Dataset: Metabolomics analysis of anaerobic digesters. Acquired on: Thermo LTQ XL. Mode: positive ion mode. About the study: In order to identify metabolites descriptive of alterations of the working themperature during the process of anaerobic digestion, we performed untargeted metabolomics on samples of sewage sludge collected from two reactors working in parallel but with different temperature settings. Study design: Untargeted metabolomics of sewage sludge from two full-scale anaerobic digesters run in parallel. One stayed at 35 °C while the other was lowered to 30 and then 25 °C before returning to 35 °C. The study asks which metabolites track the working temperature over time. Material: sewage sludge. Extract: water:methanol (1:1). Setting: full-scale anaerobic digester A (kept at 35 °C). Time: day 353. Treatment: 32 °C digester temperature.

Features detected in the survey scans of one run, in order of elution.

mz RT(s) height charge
64.015 6 3.1e5 -
88.075 9 3.6e5 -
118.086 9 1.3e4 -
171.149 9 7.0e4 -
88.075 11 3.3e5 -
105.042 13 8.3e3 -
286.123 13 7.5e3 -
59.060 16 2.9e5 -
288.117 16 8.7e3 -
60.044 17 3.6e5 -
88.075 17 3.4e5 1
152.959 17 1.6e4 -
268.097 17 1.1e4 -
74.096 18 5.4e4 -
88.075 19 3.3e5 -
60.044 21 3.5e5 -
64.015 22 3.2e5 -
88.075 22 3.0e5 -
281.863 22 1.0e4 -
336.310 23 1.6e4 -
262.929 23 1.2e4 -
358.240 24 4.4e4 1
344.225 25 3.6e5 1
380.336 25 1.3e4 -
268.103 26 2.3e5 1
316.193 26 8.8e4 1
351.138 26 1.4e4 -
88.075 27 2.5e5 -
424.362 27 1.7e4 1
60.044 29 3.6e5 -
620.490 29 9.4e3 -
634.506 29 7.8e3 -
64.015 30 3.7e5 -
260.933 30 6.1e4 -
277.960 30 2.3e4 -
468.388 30 2.2e4 1
104.992 30 1.0e4 -
269.106 30 9.3e3 -
427.377 32 7.0e4 1
324.256 32 1.4e4 -
536.436 32 1.3e4 -
391.284 32 1.2e4 -
88.075 33 2.8e5 -
512.414 33 2.1e4 1
294.206 34 3.0e4 -
279.158 34 1.7e4 -
310.241 34 1.7e4 -
180.976 34 8.1e3 -
270.278 35 6.5e4 1
270.242 35 1.9e4 -
313.248 35 1.6e4 -
296.225 35 1.5e4 -
566.279 35 1.5e4 -
399.250 35 1.3e4 -
254.153 35 1.1e4 -
333.299 36 1.7e5 1
372.274 36 5.3e4 1
480.243 36 3.4e4 1
336.201 36 2.5e4 1
264.159 36 2.0e4 -
408.222 36 1.8e4 -
350.217 36 1.8e4 -
319.175 36 1.6e4 -
242.143 36 1.5e4 -
267.171 36 1.4e4 -
391.196 36 1.3e4 -
300.253 36 1.2e4 -
275.257 36 1.1e4 -
276.143 36 1.0e4 -
306.300 36 9.5e3 -
393.285 36 9.5e3 -
422.238 36 8.8e3 -
309.242 36 8.1e3 -
378.357 36 8.0e3 -
394.206 37 9.4e4 1
377.180 37 5.7e4 1
322.186 37 5.4e4 -
391.341 37 3.8e4 1
305.159 37 3.6e4 -
329.099 37 2.4e4 -
364.342 37 2.1e4 1
347.315 37 1.5e4 -
556.441 37 1.1e4 -
289.273 37 9.2e3 -
315.195 37 8.5e3 -
64.016 37 7.6e3 -
291.143 38 2.3e5 1
350.326 38 1.2e5 1
319.284 38 6.5e4 1
151.096 38 3.6e4 -
408.368 38 3.1e4 1
205.107 38 2.2e4 -
275.175 38 1.3e4 -
397.294 38 1.1e4 -
422.383 38 1.0e4 -
227.127 38 9.7e3 -
540.534 38 9.6e3 -
371.256 38 8.2e3 -
568.566 38 7.9e3 -
336.310 39 8.9e4 1
453.167 39 1.6e4 -
502.278 39 1.5e4 -
249.206 39 1.2e4 -
361.331 39 8.7e3 -
133.027 39 7.8e3 -
432.237 40 2.0e5 1
415.211 40 1.9e5 1
377.326 40 3.2e4 1
228.232 40 2.9e4 -
466.409 40 2.5e4 1
473.264 40 1.5e4 1
308.279 40 1.4e4 -
291.253 40 1.2e4 -
228.961 40 1.1e4 -
394.352 41 5.1e4 1
425.136 41 3.9e4 1
474.247 41 1.7e4 -
216.159 41 1.6e4 -
235.153 41 1.4e4 -
183.078 41 1.3e4 -
524.451 41 1.3e4 -
265.106 41 1.1e4 -
293.104 41 1.1e4 -
152.959 41 9.6e3 -
124.087 41 9.4e3 -
380.336 41 9.5e4 1
363.310 41 5.3e4 -
445.232 41 4.2e4 1
452.394 41 3.0e4 1
81.987 41 2.8e4 -
570.545 41 2.2e4 1
268.226 41 1.8e4 -
366.285 41 1.7e4 -
111.066 41 1.4e4 -
584.560 41 1.3e4 1
319.263 41 1.2e4 -
556.529 41 1.2e4 -
149.022 41 1.1e4 -
335.279 41 1.1e4 -
276.180 41 8.8e3 -
297.224 41 7.9e3 -
64.015 42 2.6e5 -
59.060 42 2.1e5 -
228.195 42 5.9e4 1
253.162 42 1.6e4 -
352.305 42 1.4e4 -
424.326 42 1.3e4 -
88.075 43 2.5e5 -
302.268 43 2.4e4 -
237.102 43 1.9e4 -
276.195 43 1.2e4 -
240.195 43 7.8e3 -
243.170 44 3.0e5 1
207.159 44 4.7e4 -
159.043 44 3.2e4 -
333.206 44 1.5e4 -
317.247 44 1.5e4 -
482.368 44 1.5e4 -
214.180 44 1.4e4 -
244.227 45 1.3e5 1
438.378 45 5.1e4 1
231.159 45 3.1e4 -
249.169 45 1.6e4 -
224.185 45 1.4e4 -
568.477 45 1.2e4 -
266.196 45 8.6e3 -
424.363 46 1.2e5 1
490.351 46 6.1e4 -
324.238 46 3.1e4 -
272.222 46 2.9e4 -
295.120 46 2.0e4 -
510.435 46 1.8e4 -
212.164 46 1.7e4 -
227.164 46 1.2e4 -
271.151 46 7.9e3 -
286.237 47 1.5e5 1
144.982 47 1.2e5 -
502.372 47 7.4e4 1
382.279 47 4.0e4 -
146.980 47 3.0e4 -
396.331 47 2.6e4 -
440.321 47 2.2e4 -
540.409 47 1.6e4 -
186.148 47 1.2e4 -
407.336 47 1.1e4 -
251.185 48 3.8e5 -
482.405 48 8.0e4 1
274.237 48 5.2e4 -
496.420 48 4.2e4 -
284.258 48 2.9e4 -
142.016 48 2.1e4 -
554.462 48 1.7e4 -
298.274 48 1.2e4 -
309.227 49 1.3e5 -
500.378 49 1.3e5 -
297.242 49 1.2e5 -
442.337 49 1.1e5 1
295.226 49 1.0e5 -
468.389 49 8.5e4 -
616.462 49 8.3e4 -
526.430 49 7.8e4 -
384.295 49 7.2e4 -
570.457 49 7.1e4 -
558.420 49 6.9e4 -
324.069 49 5.6e4 -
293.211 49 5.5e4 -
295.211 49 4.7e4 -
279.231 49 3.4e4 -
540.446 49 3.0e4 -
273.167 49 2.4e4 -
316.284 49 2.0e4 -
391.283 49 1.3e4 -
512.414 50 1.0e5 -
556.441 50 8.8e4 -
515.243 50 7.6e4 -
284.221 50 5.1e4 -
364.306 50 4.8e4 -
732.548 50 4.8e4 -
114.091 50 3.6e4 -
614.447 50 3.2e4 -
400.290 50 2.8e4 -
485.355 50 2.7e4 -
498.363 50 2.6e4 -
244.190 50 2.5e4 -
458.332 50 2.5e4 -
492.362 50 2.3e4 -
488.340 50 2.1e4 -
289.162 50 2.0e4 -
284.170 50 1.7e4 -
331.208 50 1.6e4 -
118.086 50 1.6e4 -
254.244 50 1.5e4 -
173.091 50 1.3e4 -
66.149 50 1.1e4 -
226.180 50 1.0e4 -
81.044 50 9.9e3 -
194.604 50 9.0e3 -
95.060 50 8.8e3 -
286.273 50 7.7e4 -
268.097 50 3.1e4 -
556.404 50 2.2e4 -
328.320 50 1.7e4 -
527.384 50 1.7e4 -
386.275 50 1.0e4 -
110.060 50 8.7e3 -
441.343 51 2.0e4 -
140.001 51 1.3e4 -
79.029 51 9.6e3 -
406.202 52 3.0e5 1
242.284 52 1.6e5 1
304.299 52 3.0e4 -
246.206 52 1.0e4 -
123.091 53 9.9e4 -
101.071 53 5.0e4 -
165.109 53 1.9e4 -
316.211 53 1.4e4 -
124.086 54 1.6e4 -
358.367 55 1.9e4 -
356.352 56 1.3e4 -
286.118 57 8.3e3 -
330.336 58 1.6e4 -
227.175 59 2.3e4 -
81.987 59 1.2e4 -
372.347 59 9.6e3 -
243.170 59 9.1e3 -
67.029 59 8.1e3 -
399.259 59 7.7e3 -
302.305 60 2.0e4 -
177.043 61 9.6e4 -
114.091 61 1.9e4 -
95.060 61 9.2e3 -
64.015 62 1.5e5 -
733.995 63 1.1e4 -
141.066 63 8.6e3 -
131.081 63 8.0e3 -
71.037 64 7.8e3 -
316.211 65 8.1e3 -
710.069 65 7.7e3 -
122.096 65 7.4e3 -
122.096 67 1.2e4 -
217.104 68 2.1e4 -
89.059 69 8.6e3 -
715.063 70 1.5e5 -
336.053 70 3.6e4 -
222.185 70 1.0e4 -
95.024 70 9.3e3 -
234.040 70 9.3e3 -
90.060 70 9.0e3 -
285.032 70 8.1e3 -
328.196 70 7.5e3 -
287.043 70 3.8e4 -
181.037 70 3.3e4 -
88.063 70 1.6e4 -
177.043 71 1.9e5 -
179.040 71 1.6e5 -
74.096 71 5.4e4 -
556.440 71 7.7e3 -
127.050 72 1.1e4 -
377.325 72 7.7e3 -
283.049 73 3.6e4 -
713.066 74 2.2e5 1
711.069 74 1.8e5 -
709.072 74 9.4e4 -
717.060 74 8.8e4 -
338.050 74 7.8e4 -
340.047 74 6.8e4 -
285.046 74 6.1e4 -
458.346 74 4.1e4 -
707.075 74 2.4e4 -
232.043 74 1.9e4 -
230.046 74 1.4e4 -
223.153 74 9.9e3 -
194.069 74 8.5e3 -
173.078 74 8.4e3 -
101.071 75 2.0e4 -
394.352 75 1.4e4 -
408.368 75 1.1e4 -
60.044 76 1.7e5 -
71.037 76 9.0e3 -
287.029 76 7.7e3 -
512.414 78 1.2e4 -
89.059 79 1.9e4 -
151.096 80 7.2e4 -
721.055 80 1.3e4 -
166.107 80 9.6e3 -
199.180 80 9.1e3 -
196.067 80 8.1e3 -
289.040 81 1.3e4 -
59.060 82 3.5e5 -
64.015 82 1.5e5 -
168.122 82 3.0e4 -
215.175 82 2.5e4 -
105.090 82 9.0e3 -
283.035 83 7.8e3 -
195.122 85 3.2e5 -
60.044 85 2.3e5 -
101.071 86 1.5e4 -
452.394 86 1.0e4 -
306.263 87 2.0e4 -
716.060 87 1.4e4 -
234.040 87 8.6e3 -
83.060 88 5.6e4 -
496.419 88 9.1e3 -
212.149 89 3.9e4 -
195.122 90 3.1e5 1
60.044 90 1.9e5 -
89.059 91 2.7e4 -
133.085 91 1.5e4 -
243.287 91 9.5e3 -
165.113 91 9.2e3 -
503.376 92 1.0e4 -
394.353 93 1.2e4 -
245.076 93 1.0e4 -
342.044 94 2.6e4 -
210.133 95 4.0e4 1
59.060 96 2.9e5 -
130.159 96 7.6e3 -
175.096 97 7.9e4 1
101.071 97 1.8e4 -
287.116 97 1.7e4 -
261.130 98 1.5e4 -
285.031 99 9.9e3 -
60.044 100 2.5e5 -
415.324 100 7.7e3 -
243.170 101 7.6e3 -
198.185 102 3.4e4 -
288.109 102 1.3e4 -
134.081 102 9.4e3 -
710.069 102 9.3e3 -
79.989 103 2.9e5 -
64.015 103 1.5e5 -
83.060 103 1.9e4 -
95.060 103 7.6e3 -
79.989 106 3.4e5 -
60.044 106 2.4e5 -
60.044 108 2.8e5 -
712.066 108 1.4e4 -
733.996 108 1.0e4 -
287.113 109 1.1e4 -
64.015 110 1.6e5 -
397.294 111 8.7e3 -
60.063 111 7.7e3 -
159.043 112 2.9e4 -
79.989 113 3.6e5 -
60.044 114 2.7e5 -
142.016 114 2.2e4 -
114.091 114 1.3e4 -
660.048 115 7.7e3 -
60.044 116 2.7e5 -
64.015 116 2.0e5 -
79.989 118 3.8e5 1
74.096 118 3.6e4 -
266.124 119 1.5e4 -
81.044 119 1.0e4 -
239.148 120 1.2e5 -
177.043 121 1.1e5 -
88.063 122 1.5e4 -
82.052 122 9.1e3 -
165.109 122 8.1e3 -
141.066 122 7.9e3 -
